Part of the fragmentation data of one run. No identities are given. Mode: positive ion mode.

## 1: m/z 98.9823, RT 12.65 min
87.005;22
90.951;10
96.508;13
98.985;100

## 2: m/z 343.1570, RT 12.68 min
105.034;19
141.016;2
149.054;4
163.076;100
164.081;11
265.017;4
278.886;2
280.850;3
292.159;2
341.274;3

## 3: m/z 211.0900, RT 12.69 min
89.059;3
97.102;2
99.046;3
105.033;29
106.037;7
142.982;3
147.990;2
149.028;3
149.060;100
149.137;3
150.065;12
161.063;4
168.018;3
170.915;4
186.931;2
190.987;3
193.156;2
195.118;2
208.002;3

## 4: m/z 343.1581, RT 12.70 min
88.080;3
105.034;20
106.036;4
149.055;2
160.977;2
163.075;100
164.078;10
175.919;2
274.987;3
284.034;2
297.138;3
300.880;2

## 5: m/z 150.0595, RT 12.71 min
105.033;100
106.035;5
122.018;13
126.978;5
150.063;66

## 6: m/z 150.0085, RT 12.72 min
77.040;6
88.073;10
105.033;100
106.037;6
124.975;8
126.968;5
132.003;16
132.958;5
146.023;7

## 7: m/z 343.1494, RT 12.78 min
104.985;3
105.033;40
145.907;3
149.059;2
163.045;7
163.075;100
164.078;20
209.122;2
220.992;2
283.019;2
283.256;3
290.909;3
295.052;3

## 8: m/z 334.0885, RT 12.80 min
105.032;8
149.059;100
150.062;10
334.092;6

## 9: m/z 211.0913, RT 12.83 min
105.033;29
106.039;7
149.030;4
149.059;100
150.064;11
158.936;3
168.954;2
177.108;3
184.969;3
190.045;3
191.117;4
193.156;3

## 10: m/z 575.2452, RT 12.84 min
112.120;6
152.951;5
184.871;6
237.894;5
238.053;5
253.012;4
261.117;19
262.117;4
292.942;4
297.061;5
337.071;5
337.104;100
338.107;32
339.939;4
355.868;6
365.062;5
365.138;73
365.299;8
366.077;4
366.140;16
367.136;4
383.015;4
386.782;7
403.018;4
416.807;5
436.065;10
438.925;6
452.775;4
462.706;5
467.567;5
482.023;5
511.023;5
525.981;5
526.521;4
534.974;5
558.760;5

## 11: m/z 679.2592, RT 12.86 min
149.058;2
196.958;3
311.056;2
337.102;63
338.104;15
339.099;4
340.722;4
365.064;5
365.136;100
366.138;12
366.212;2
367.159;4
450.866;3
477.819;2
488.775;2
492.794;3
499.076;3
503.041;3
521.701;2
525.393;2
533.023;4
538.913;3
566.893;3
590.932;2
594.980;2
632.960;3
640.855;3
677.064;3

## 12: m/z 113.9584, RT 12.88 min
83.046;8
90.947;100
92.950;12
99.128;8
100.008;9
100.942;6
107.117;8
108.958;45

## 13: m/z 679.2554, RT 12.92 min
183.097;3
238.998;3
314.833;3
328.875;2
336.903;4
337.103;59
338.108;15
365.060;2
365.137;100
366.136;21
367.138;4
447.269;4
468.351;3
526.762;2
545.320;2
592.931;3
615.639;2
620.601;2
629.551;2

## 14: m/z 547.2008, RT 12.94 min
105.027;2
115.962;2
131.973;3
149.066;2
184.948;2
197.012;2
233.008;3
233.079;17
234.072;2
261.109;3
290.928;2
306.143;2
324.849;2
337.054;7
337.105;100
338.107;20
338.142;2
339.105;3
366.148;3
388.051;2
413.010;2
442.436;2
467.014;3
500.888;3
505.292;2
516.254;3
524.889;2
527.000;8
527.494;3

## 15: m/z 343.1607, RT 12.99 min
105.034;23
149.061;4
154.944;3
163.075;100
164.079;16
186.931;2
221.035;2
244.889;2
283.029;4
311.077;2
331.215;3
332.237;2

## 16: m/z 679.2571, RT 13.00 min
105.033;3
151.035;3
239.015;2
317.871;3
337.106;49
338.071;6
338.112;7
358.852;2
363.159;3
364.408;2
364.963;2
365.135;100
366.141;28
367.149;3
386.980;2
446.727;2
457.145;3
471.031;3
513.919;3
536.831;3
538.773;3
544.200;3
578.822;2
578.953;2
582.928;3
586.898;2
620.494;2
629.359;3
631.771;2
637.549;5
648.875;2
669.166;3

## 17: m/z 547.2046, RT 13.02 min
149.048;2
167.027;2
233.077;12
234.076;4
312.888;3
330.846;3
334.836;2
336.984;2
337.037;3
337.104;100
338.039;2
338.110;25
391.772;2
428.955;2
455.296;2
469.031;3
492.527;2
526.517;4
526.976;3
527.033;4
527.495;2
540.008;3
543.940;3

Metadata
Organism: Homo sapiens
Instrument: maXis
Material: feces
Study: Danone fermentation study
